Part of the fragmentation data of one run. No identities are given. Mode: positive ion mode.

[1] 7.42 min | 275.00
moz <- c(86.0318, 86.9468, 149.0540, 165.0428, 184.0244, 189.0134, 195.0536, 215.1654, 239.0278, 239.0818, 257.0389, 257.0605, 257.1137, 257.1624)
rel_int <- c(151, 121, 159, 250, 176, 312, 91, 381, 999, 100, 495, 104, 156, 104)

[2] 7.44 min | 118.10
moz <- c(55.9340, 56.9435, 58.0642, 59.0726, 59.9301, 71.9278, 72.9358, 89.9382)
rel_int <- c(178, 44, 999, 223, 46, 265, 779, 182)

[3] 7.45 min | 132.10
moz <- c(55.9343, 62.9289, 62.9801, 71.9286, 72.9300, 72.9372, 73.9381, 89.9373, 90.9022, 90.9398, 103.9529, 113.9606, 117.0561)
rel_int <- c(195, 356, 78, 140, 283, 421, 168, 263, 999, 300, 133, 70, 106)

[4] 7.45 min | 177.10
moz <- c(55.9329, 59.9306, 91.0563, 91.0599, 117.9428, 121.0256, 124.9720, 149.0218, 149.0316, 158.9815)
rel_int <- c(248, 128, 211, 106, 240, 243, 464, 999, 270, 279)

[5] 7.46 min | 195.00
moz <- c(72.9371, 77.0352, 121.0621, 135.0865, 149.0932, 163.0806)
rel_int <- c(167, 172, 323, 227, 478, 999)

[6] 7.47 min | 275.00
moz <- c(93.0459, 123.0801, 124.0805, 141.9455, 171.0901, 188.0099, 188.0235, 189.1060, 215.0261, 215.9679, 217.0828, 229.0986, 239.0230, 257.0389)
rel_int <- c(69, 80, 400, 171, 282, 295, 295, 691, 105, 211, 952, 109, 999, 346)

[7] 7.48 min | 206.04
moz <- c(73.0336)
rel_int <- c(999)

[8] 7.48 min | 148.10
moz <- c(62.9337)
rel_int <- c(999)

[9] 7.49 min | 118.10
moz <- c(55.9335, 58.0643, 59.0733, 71.9286, 72.9369, 76.9307, 89.9390)
rel_int <- c(232, 999, 260, 329, 770, 108, 236)

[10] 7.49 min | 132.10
moz <- c(55.9342, 62.9282, 62.9841, 71.9291, 72.9286, 72.9362, 73.9346, 73.9414, 77.0418, 89.9398, 90.9030, 90.9394, 113.9585)
rel_int <- c(205, 268, 66, 274, 153, 448, 98, 353, 73, 88, 999, 109, 66)

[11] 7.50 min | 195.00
moz <- c(77.0353, 107.0476, 163.0751, 177.0899)
rel_int <- c(195, 344, 999, 295)

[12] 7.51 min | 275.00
moz <- c(127.0343, 133.0974, 160.0156, 188.0120, 189.0392, 197.1495, 239.0232)
rel_int <- c(136, 279, 766, 498, 999, 510, 842)

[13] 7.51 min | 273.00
moz <- c(55.0188, 69.0713, 80.0576, 95.0848, 122.9863, 123.0807, 123.9918, 141.0867, 151.0764, 169.0848, 203.0306, 214.0277, 255.1562, 255.1655)
rel_int <- c(99, 111, 79, 173, 148, 926, 49, 158, 999, 202, 127, 195, 284, 71)

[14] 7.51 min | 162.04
moz <- c(70.0670, 73.0281, 116.0720, 116.0810)
rel_int <- c(141, 999, 152, 40)

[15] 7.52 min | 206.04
moz <- c(206.0931)
rel_int <- c(999)

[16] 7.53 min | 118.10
moz <- c(55.9334, 58.0649, 59.0726, 59.9294, 71.9290, 72.9365, 76.9337, 89.9418)
rel_int <- c(172, 999, 331, 75, 326, 747, 110, 173)

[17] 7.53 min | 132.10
moz <- c(55.9324, 56.9326, 62.9282, 71.9287, 72.9342, 73.9372, 89.9378, 90.9039, 90.9400, 113.9586)
rel_int <- c(136, 100, 176, 376, 999, 522, 462, 859, 317, 47)

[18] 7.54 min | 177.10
moz <- c(55.9373, 59.0479, 72.9389, 94.8982, 96.9547, 113.9541, 121.0259, 121.0670, 128.9485, 131.0827, 140.9972, 148.8920, 149.0239, 177.0976)
rel_int <- c(119, 61, 999, 309, 234, 85, 611, 262, 900, 182, 188, 387, 929, 211)

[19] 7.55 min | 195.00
moz <- c(50.0161, 51.0234, 77.0410, 79.0574, 93.0720, 120.0565, 121.0662, 136.0532, 149.0961, 152.0577, 163.0679, 177.0910)
rel_int <- c(51, 52, 64, 65, 420, 80, 999, 169, 266, 134, 848, 97)

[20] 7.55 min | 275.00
moz <- c(105.0693, 115.0015, 124.9905, 189.0336, 239.0271, 257.0341)
rel_int <- c(106, 445, 348, 428, 482, 999)

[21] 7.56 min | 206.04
moz <- c(73.0274)
rel_int <- c(999)

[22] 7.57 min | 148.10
moz <- c(61.9269)
rel_int <- c(999)

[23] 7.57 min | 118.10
moz <- c(55.9351, 58.0650, 59.0731, 71.9293, 72.9362, 76.9335, 89.9395, 100.9382)
rel_int <- c(248, 999, 278, 376, 808, 49, 240, 68)

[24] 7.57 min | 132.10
moz <- c(55.9322, 62.9268, 71.9303, 72.9304, 72.9383, 73.9362, 90.9022, 90.9383, 113.9581)
rel_int <- c(79, 586, 246, 322, 771, 636, 999, 403, 507)

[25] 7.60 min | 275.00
moz <- c(173.9589, 199.1260, 217.0398, 239.0960, 257.1720)
rel_int <- c(104, 999, 348, 365, 504)

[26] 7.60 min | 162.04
moz <- c(70.0681, 72.9390, 73.0289, 89.0400, 98.9606, 116.0722, 144.0611)
rel_int <- c(163, 59, 999, 43, 68, 509, 82)

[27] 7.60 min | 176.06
moz <- c(130.0685)
rel_int <- c(999)

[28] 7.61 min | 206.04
moz <- c(73.0286, 84.9530, 160.1005)
rel_int <- c(899, 728, 999)

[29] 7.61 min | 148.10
moz <- c(56.0508)
rel_int <- c(999)

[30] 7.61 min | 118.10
moz <- c(55.9336, 58.0644, 59.0716, 71.9282, 72.9364, 76.9306, 89.9390)
rel_int <- c(260, 999, 359, 361, 958, 89, 241)

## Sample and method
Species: Mus musculus
Acquired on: ABI Sciex 5600 TripleTOF
Study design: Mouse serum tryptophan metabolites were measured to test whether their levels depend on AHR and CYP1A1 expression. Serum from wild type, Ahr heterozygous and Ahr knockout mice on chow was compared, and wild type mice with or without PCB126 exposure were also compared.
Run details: material: serum; genotype: Ahr knockout (Ahr-/-); treatment: none (chow diet); chromatography: Reversed phase; ACQUITY UPLC BEH C18 (100 x 2.1mm,1.7um)
Dataset: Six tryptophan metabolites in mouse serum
